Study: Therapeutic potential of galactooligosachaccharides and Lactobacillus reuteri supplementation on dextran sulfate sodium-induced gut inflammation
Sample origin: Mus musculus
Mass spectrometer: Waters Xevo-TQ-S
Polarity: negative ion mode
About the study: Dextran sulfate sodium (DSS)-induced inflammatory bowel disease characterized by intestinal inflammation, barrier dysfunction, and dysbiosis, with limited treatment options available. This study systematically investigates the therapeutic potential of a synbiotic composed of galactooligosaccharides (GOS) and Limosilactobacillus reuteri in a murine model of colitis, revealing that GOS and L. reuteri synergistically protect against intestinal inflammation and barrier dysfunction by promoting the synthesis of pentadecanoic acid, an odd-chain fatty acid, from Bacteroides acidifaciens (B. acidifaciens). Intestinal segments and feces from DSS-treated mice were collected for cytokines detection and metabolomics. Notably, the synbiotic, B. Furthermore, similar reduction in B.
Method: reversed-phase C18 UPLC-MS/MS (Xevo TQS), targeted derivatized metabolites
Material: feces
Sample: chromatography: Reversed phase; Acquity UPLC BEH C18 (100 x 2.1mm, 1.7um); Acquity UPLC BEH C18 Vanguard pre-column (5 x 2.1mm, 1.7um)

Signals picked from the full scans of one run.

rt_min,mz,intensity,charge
6.67,415.000,5.3e4,-
6.74,236.000,2.4e4,-
6.79,429.000,4.0e4,-
6.79,415.000,2.1e4,-
6.83,236.000,1.0e4,-
6.95,429.000,1.4e4,-
6.97,236.000,5.0e4,-
7.13,236.000,1.4e5,-
